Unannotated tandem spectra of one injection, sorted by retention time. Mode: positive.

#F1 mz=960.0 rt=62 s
960.1	115
960.0	999
912.6	120
902.5	55
882.5	46
879.6	161
878.6	216
863.1	175
839.7	87
837.0	157
802.6	212
751.8	124
736.1	189
696.7	87
260.4	46
258.0	28
164.6	28

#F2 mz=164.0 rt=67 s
164.1	84
164.0	420
162.1	282
155.0	236
152.9	389
149.0	366
148.0	160
146.0	313
144.0	587
143.6	259
143.0	564
141.2	320
136.9	313
135.4	145
134.8	297
134.6	320
134.1	69
134.0	435
133.0	191
127.0	320
126.0	412
125.5	343
125.0	999
123.0	450
120.9	336
98.0	259

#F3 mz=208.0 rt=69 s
204.9	360
203.0	296
195.5	360
194.9	288
194.0	456
186.0	352
185.5	400
185.0	999
184.1	456
183.9	368
182.4	471
179.9	384
176.9	288
176.0	416
175.0	264
174.0	400
168.9	256
167.0	543
166.2	296
165.9	384
165.0	416
164.3	328
162.0	328
158.0	344
155.9	440
155.6	488
150.0	400
149.0	368
141.0	352
140.3	496
140.0	376
139.0	344
137.0	328
122.3	376
120.1	503
120.0	360

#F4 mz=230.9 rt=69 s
228.9	418
227.0	490
225.0	372
215.0	518
212.9	336
210.9	327
209.9	454
207.5	463
205.6	381
203.9	345
202.9	336
200.9	799
196.7	345
195.9	409
194.9	418
193.0	454
192.4	336
191.9	572
187.9	327
186.9	336
182.9	599
182.4	500
178.9	336
176.9	381
176.5	500
169.0	500
168.0	372
164.6	354
160.9	400
158.9	327
155.9	536
150.9	999
143.9	318
132.9	372
122.9	427
117.7	509

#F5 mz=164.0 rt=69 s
164.0	377
157.5	426
155.0	224
153.0	314
152.0	300
152.0	384
147.0	280
147.0	259
146.5	321
143.0	377
136.9	482
135.0	307
134.8	126
134.6	84
134.5	384
134.2	98
134.0	63
134.0	999
133.9	321
130.1	433
127.9	356
126.0	419
125.0	818
119.0	98
116.9	280
116.0	699
115.8	203
107.0	447
104.7	259
95.4	238

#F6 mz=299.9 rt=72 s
282.4	352
280.1	359
278.6	510
277.0	460
275.0	439
274.9	309
274.9	359
273.1	381
271.9	331
270.9	331
269.9	288
267.9	424
267.4	359
267.2	288
261.9	295
260.2	345
259.4	309
258.9	439
254.9	359
253.9	359
252.4	395
250.9	374
249.9	331
248.9	302
242.9	439
233.9	309
221.9	367
214.9	309
213.9	402
212.9	999
202.1	388
201.9	302
182.9	381
152.2	338
138.2	323
111.1	367

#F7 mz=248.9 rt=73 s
248.9	400
247.1	328
243.9	416
237.1	448
235.0	527
233.4	400
232.9	655
230.9	576
228.9	464
222.2	424
220.9	344
216.9	392
215.0	448
214.9	999
213.4	392
213.0	320
212.9	336
211.0	328
201.0	431
199.4	392
191.9	400
190.1	408
187.4	336
179.4	368
174.0	551
168.9	400
164.0	392
162.9	416
157.4	344
149.9	320
136.0	416
132.9	336
129.0	440
122.1	416
102.4	400
98.7	376

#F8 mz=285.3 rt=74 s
281.4	507
280.7	438
280.4	476
273.6	407
270.4	584
269.9	384
263.9	423
261.5	407
261.4	453
261.4	999
261.0	415
260.9	592
254.4	384
253.0	361
252.1	522
251.9	361
249.1	392
248.6	361
245.4	392
243.9	384
243.4	530
240.9	392
240.9	407
234.4	692
232.9	376
224.9	461
223.9	407
222.9	361
219.2	400
216.9	592
215.9	400
207.4	400
206.0	376
198.9	492
193.5	384
193.1	384

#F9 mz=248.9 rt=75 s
244.1	437
236.0	392
233.0	384
232.9	366
230.9	999
227.9	384
225.4	357
224.9	357
222.9	357
220.9	464
216.9	437
215.4	553
214.9	437
213.9	410
211.9	553
211.0	357
207.0	401
205.4	410
202.9	464
201.9	392
201.4	490
201.0	490
196.4	437
195.0	339
194.9	740
192.0	589
188.4	464
186.9	437
184.8	375
182.9	339
179.1	392
178.9	375
164.0	437
162.9	651
158.9	437
96.8	446

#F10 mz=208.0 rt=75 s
196.9	274
194.9	373
194.9	302
194.4	281
193.0	310
191.9	380
190.9	232
188.0	260
186.4	380
186.0	345
185.0	992
184.7	260
184.0	289
184.0	401
183.0	436
182.5	310
182.1	331
180.1	232
175.0	274
171.0	253
169.9	359
168.9	359
167.0	999
166.0	317
165.0	295
164.5	310
164.0	289
163.1	324
157.0	295
155.0	274
154.0	281
144.0	232
138.0	274
128.9	408
122.0	331
121.0	302

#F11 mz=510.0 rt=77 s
510.2	385
506.8	358
500.1	376
493.8	302
489.8	385
487.9	412
484.8	330
483.9	302
480.8	412
471.8	403
468.8	348
466.8	412
465.9	348
464.8	522
463.8	467
459.5	522
454.8	302
447.9	394
445.7	422
432.8	513
427.8	999
419.9	312
413.6	321
412.8	321
396.3	348
388.9	284
380.9	412
377.1	257
368.9	367
361.8	422
360.8	284
359.8	403
344.2	440
336.9	385
310.9	339
308.9	467

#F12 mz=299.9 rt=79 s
299.9	999
290.9	809
286.9	561
284.9	342
281.9	380
279.9	438
278.9	428
276.9	400
275.9	419
271.1	504
269.9	504
268.9	400
265.9	561
264.6	609
249.1	438
249.0	780
248.1	552
245.9	361
242.9	504
240.9	400
236.9	352
233.9	352
233.4	504
232.9	647
231.9	380
230.9	894
222.9	552
212.9	847
195.9	400
194.9	352
191.2	457
174.9	342
163.1	457
158.9	333
120.4	495
109.1	476

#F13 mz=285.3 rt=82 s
285.3	236
282.9	251
273.6	271
271.9	221
270.9	261
269.9	477
269.0	221
268.0	226
267.4	241
266.0	236
265.0	231
264.9	226
261.9	221
261.9	261
261.4	236
260.9	999
256.9	221
256.2	226
253.9	226
253.0	321
251.9	281
247.9	261
245.9	331
244.9	221
242.9	246
233.9	301
227.9	251
227.9	246
226.9	527
220.4	231
216.9	221
207.7	251
198.9	311
196.9	216
174.9	231
117.6	221

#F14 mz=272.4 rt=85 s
269.9	962
265.4	675
263.5	435
262.4	500
261.9	416
257.8	481
256.9	444
253.4	435
252.9	490
250.9	999
250.4	472
242.9	537
240.1	444
238.9	426
237.9	462
235.0	897
232.9	490
229.9	444
226.9	435
224.9	416
224.9	426
221.9	481
219.1	416
216.9	694
209.4	462
208.0	435
202.9	472
198.9	527
191.9	684
186.9	453
174.9	407
151.1	472
148.8	407
140.9	564
139.4	416
107.0	500

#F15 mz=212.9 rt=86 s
213.0	484
212.9	585
209.9	274
201.0	662
194.9	305
191.9	445
183.9	305
182.9	299
178.6	305
176.0	395
175.9	312
175.0	363
173.9	325
173.0	496
172.4	382
171.5	344
169.0	325
167.0	554
164.5	337
164.0	331
159.9	318
154.9	305
153.0	280
152.5	395
147.8	280
145.9	344
144.0	375
143.5	344
143.0	636
134.0	999
126.0	732
125.5	465
125.0	910
118.0	331
117.0	350
116.0	789

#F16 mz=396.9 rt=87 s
396.8	490
387.8	679
379.9	434
377.9	584
375.5	556
370.9	443
369.9	452
367.1	452
363.9	443
362.0	462
356.5	519
355.9	434
355.9	434
347.8	528
345.9	490
345.9	462
343.8	556
342.5	584
342.4	519
340.9	500
339.9	462
339.2	500
337.9	500
336.9	565
335.5	509
335.3	622
329.9	999
328.9	434
323.2	424
319.0	519
314.3	481
309.9	481
309.9	434
309.5	443
299.0	443
274.3	452

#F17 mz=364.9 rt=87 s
359.9	481
356.9	435
356.9	379
344.4	370
341.9	361
339.9	583
339.4	407
337.9	370
337.2	444
334.9	453
332.4	379
330.9	416
329.9	379
328.9	407
327.1	407
325.9	389
316.9	472
314.4	453
305.9	611
300.9	999
297.9	407
292.4	444
291.9	638
291.4	490
286.9	407
286.4	527
282.9	351
282.9	379
274.9	370
273.9	370
268.9	416
264.9	666
232.9	490
212.9	351
203.0	481
134.9	379

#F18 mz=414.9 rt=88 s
413.2	306
405.5	408
398.2	374
396.7	347
391.0	387
390.8	313
387.0	347
385.9	360
380.9	340
379.8	313
371.9	292
368.9	999
368.8	380
359.9	299
359.7	333
358.4	320
356.2	367
354.9	292
348.8	408
346.8	353
345.8	428
344.9	353
343.9	299
338.8	340
337.5	320
333.9	299
330.9	292
329.9	292
322.6	387
311.9	306
304.9	482
298.9	387
294.1	469
289.0	320
276.4	299
271.4	428

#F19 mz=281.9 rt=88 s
274.9	318
270.9	344
269.9	999
266.7	291
263.5	331
261.9	390
260.9	741
257.4	278
251.9	384
248.6	384
239.9	390
239.9	311
237.6	370
235.0	298
227.0	390
224.9	265
223.9	337
222.4	483
219.9	351
216.9	291
213.4	397
211.1	344
209.9	318
209.9	364
206.9	291
201.9	304
200.9	357
199.4	291
194.2	291
193.9	370
187.1	364
185.9	298
152.9	278
139.0	324
101.0	291
95.1	284

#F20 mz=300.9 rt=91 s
301.1	522
287.5	644
282.9	977
281.4	522
279.9	577
275.2	488
267.9	477
260.1	611
259.9	566
254.9	655
251.9	577
251.4	621
251.4	710
244.0	444
234.9	444
234.9	511
232.0	644
230.9	999
227.1	488
224.9	533
221.9	699
216.9	466
214.4	488
213.9	455
212.9	633
207.4	488
203.6	677
196.9	488
196.9	511
194.9	577
190.5	544
183.8	533
159.1	566
138.8	466
136.9	444
107.1	533

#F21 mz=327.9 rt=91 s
325.1	297
315.9	411
313.0	240
308.0	348
304.3	259
300.9	316
294.9	544
294.4	436
292.4	247
288.9	348
288.2	417
286.3	272
285.3	999
284.9	272
278.9	278
273.4	253
272.9	291
271.9	272
270.9	354
270.4	329
263.6	272
260.9	285
255.9	253
237.4	259
236.1	278
235.0	291
232.9	253
230.9	278
227.9	297
222.2	367
219.9	234
156.9	253
156.0	266
153.1	240
152.9	272
135.0	266

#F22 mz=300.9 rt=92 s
300.9	494
291.9	639
282.1	505
279.1	443
277.4	515
276.9	546
273.4	484
272.9	536
272.1	443
271.6	422
269.9	577
267.0	525
266.4	515
264.9	463
261.4	433
260.9	999
260.9	391
258.9	484
255.9	412
255.4	690
255.1	515
252.9	587
250.9	412
249.9	422
245.9	433
243.9	700
235.9	474
232.9	536
230.9	474
225.9	412
215.0	598
206.2	453
204.9	721
194.9	453
113.1	711
107.1	433

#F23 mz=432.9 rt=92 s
432.9	423
432.9	355
431.3	365
414.9	365
413.9	442
413.5	509
404.8	528
403.4	547
401.8	413
396.9	365
393.2	605
391.8	423
391.3	403
387.9	528
384.9	346
383.4	413
377.9	375
368.9	423
360.8	336
359.2	509
356.9	355
351.4	451
349.9	500
348.9	423
340.9	336
338.4	519
331.2	682
329.2	375
321.3	355
299.9	394
298.9	355
298.4	624
296.9	509
290.9	999
283.3	547
267.5	577

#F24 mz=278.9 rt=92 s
277.2	292
265.9	263
264.9	310
263.9	263
258.9	269
255.0	263
248.9	380
246.9	292
245.9	292
242.9	286
242.9	310
235.9	777
234.1	280
230.4	263
226.9	450
221.4	304
218.9	280
217.9	356
216.9	310
213.9	432
212.9	269
210.9	263
203.0	362
201.9	339
200.9	263
199.0	999
194.9	269
194.0	275
184.9	321
182.9	310
175.9	263
171.0	286
162.9	789
153.0	345
136.9	310
134.9	345

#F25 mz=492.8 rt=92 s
468.5	508
466.9	431
456.8	474
452.2	344
449.8	405
441.8	482
437.2	439
432.3	379
431.3	456
426.8	448
423.3	344
422.3	388
414.9	525
414.8	465
411.3	431
408.8	508
402.3	439
399.8	370
398.3	344
397.6	370
396.8	542
380.5	344
374.8	448
369.9	370
369.4	362
368.9	999
358.3	413
341.9	422
325.8	525
323.1	431
320.4	456
305.3	439
241.4	465
211.2	379
195.2	422
177.1	362

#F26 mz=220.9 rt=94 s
217.0	431
213.0	394
210.4	454
204.5	356
201.5	363
200.9	999
200.9	325
199.9	416
199.5	416
199.0	628
196.6	325
195.5	401
192.6	416
189.0	250
183.9	340
183.0	348
182.0	439
179.1	325
177.9	363
177.0	356
174.9	333
171.1	394
164.9	272
163.9	363
162.9	605
158.1	295
155.5	424
154.9	250
154.0	401
153.0	371
151.8	416
139.0	356
136.9	295
135.0	409
121.1	325
116.9	689

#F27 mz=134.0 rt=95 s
134.1	472
134.0	999
125.0	680
123.0	648
116.9	461
107.0	648
106.8	516
98.0	746

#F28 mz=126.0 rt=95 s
126.0	999
116.0	849

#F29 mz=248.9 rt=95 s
248.9	569
236.0	479
235.0	430
232.9	519
230.9	669
226.9	589
221.5	529
219.9	479
217.9	539
215.9	579
215.4	539
213.3	490
212.9	400
212.9	449
212.5	430
212.2	519
209.4	569
208.9	479
206.0	470
204.9	440
201.4	999
200.9	490
199.0	460
196.9	619
192.9	509
191.9	649
188.9	400
186.9	419
183.9	470
182.9	479
165.4	559
164.9	829
164.0	500
155.5	440
109.6	400
96.2	430

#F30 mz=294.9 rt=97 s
294.9	999
284.9	367
284.4	437
280.4	531
278.9	375
277.8	328
270.4	390
269.9	312
269.9	398
268.9	320
267.9	406
266.6	414
265.9	336
261.9	336
260.9	343
257.2	367
254.9	328
252.5	320
247.9	320
244.1	390
243.4	406
237.1	312
234.0	328
233.9	421
230.9	320
227.6	476
225.9	414
216.4	320
215.9	421
214.9	554
203.9	320
195.9	398
194.9	492
164.0	328
134.9	304
121.7	359

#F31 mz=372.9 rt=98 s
372.9	385
356.9	369
355.9	262
354.9	999
352.4	278
346.9	454
345.6	240
336.9	753
335.5	251
335.4	272
334.9	267
332.9	294
331.9	272
330.9	262
327.0	246
325.8	326
319.9	262
319.9	256
318.9	566
316.1	251
315.0	283
310.4	240
308.9	262
302.9	347
298.3	283
292.9	310
292.8	246
290.9	299
285.8	294
274.0	294
272.9	251
268.2	272
239.9	240
206.1	267
196.3	235
175.1	246

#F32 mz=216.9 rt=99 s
216.9	474
210.0	494
208.9	402
205.4	639
203.0	669
200.9	536
200.9	484
198.9	999
198.1	494
198.0	546
196.6	525
195.4	618
194.4	402
191.9	453
187.9	463
183.9	618
183.4	566
182.9	515
177.9	443
176.9	494
176.0	391
175.0	505
173.9	484
165.9	711
165.4	546
165.0	463
161.0	556
158.9	443
157.9	577
152.9	947
144.1	412
139.4	525
131.0	505
126.0	536
121.6	391
102.0	443

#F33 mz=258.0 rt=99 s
258.0	261
256.3	424
256.0	261
255.0	244
253.0	261
252.9	494
250.9	412
244.9	267
236.0	256
235.3	279
234.9	999
234.9	395
232.9	401
230.9	302
224.0	250
220.9	226
218.9	256
216.9	302
216.1	273
214.9	325
212.9	285
210.9	546
206.7	314
202.0	279
201.4	226
198.9	250
198.0	279
197.0	256
177.9	325
169.9	290
165.9	285
160.4	244
158.4	366
158.1	226
155.9	372
134.9	494

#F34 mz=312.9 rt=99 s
312.9	449
309.4	171
306.0	201
299.9	161
298.0	208
295.9	194
294.9	707
292.9	161
289.2	181
286.9	158
277.9	275
276.9	999
275.9	158
273.9	191
272.1	205
271.9	174
270.9	158
268.1	174
267.9	188
260.9	184
258.9	550
255.9	174
254.9	168
252.4	168
252.0	164
251.9	218
246.9	181
243.4	174
241.9	178
233.4	221
232.4	164
230.9	168
214.9	161
162.0	161
158.9	181
134.7	205

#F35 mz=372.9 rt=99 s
372.9	637
356.9	342
355.9	442
354.9	999
350.9	349
349.5	309
348.9	429
346.9	349
343.5	322
343.4	309
341.9	335
340.4	389
339.9	369
337.9	335
336.9	530
335.0	375
332.8	342
329.9	315
329.4	362
328.9	309
327.6	349
327.1	362
324.9	329
321.4	335
320.9	349
319.9	456
311.9	335
311.1	315
306.9	402
304.9	349
287.9	302
285.9	355
278.0	375
260.9	315
254.9	309
239.4	442

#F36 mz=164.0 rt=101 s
164.0	320
155.0	488
153.0	232
146.0	440
144.5	527
144.0	304
143.0	671
137.0	160
136.9	392
134.0	999
129.0	368
126.0	256
125.0	783
122.0	431
118.0	376
116.9	312
116.0	368
107.0	527
99.0	344
98.5	360
98.0	839

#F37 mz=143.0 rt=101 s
143.0	384
142.9	83
141.0	236
138.1	106
134.0	999
125.0	585
116.0	213
114.0	77
106.8	30
99.0	242
98.0	272
98.0	225

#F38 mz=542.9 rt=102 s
540.7	483
510.5	527
507.5	845
503.9	439
498.5	714
491.7	714
480.5	483
473.8	505
464.9	999
459.7	461
452.1	724
449.8	439
448.9	472
445.8	428
442.9	439
437.8	472
430.9	428
429.8	483
426.7	538
419.9	461
412.9	571
410.8	680
397.4	626
393.9	472
392.8	933
390.9	439
375.3	582
368.9	944
362.9	439
352.9	505
351.9	538
348.4	494
339.5	538
334.8	461
261.9	483
194.0	582

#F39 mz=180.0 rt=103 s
180.0	572
178.0	487
173.8	111
167.0	470
160.0	111
156.0	77
154.1	529
151.0	401
150.9	290
150.6	452
147.9	376
143.0	487
142.0	649
139.0	367
138.0	307
136.9	290
136.1	367
135.9	299
134.9	999
133.5	273
131.0	495
129.4	299
125.5	444
122.1	461
116.9	376
101.0	470
96.0	401
95.8	85

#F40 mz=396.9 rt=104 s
388.1	173
386.9	193
381.9	208
381.4	252
380.9	205
380.7	216
378.9	205
377.9	389
372.9	232
367.4	212
366.9	208
361.9	205
360.9	212
359.9	315
359.4	236
354.9	999
352.9	181
351.9	201
349.4	197
345.5	205
343.4	216
338.9	189
335.2	169
334.9	216
327.9	181
323.8	173
321.4	212
316.9	181
313.2	173
310.9	224
304.9	173
299.9	205
290.9	181
221.9	189
215.9	263
185.9	193

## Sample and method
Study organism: Montastraea annularis
MS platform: maXis
Method: maXis
Title: M annularis microbial community isolates
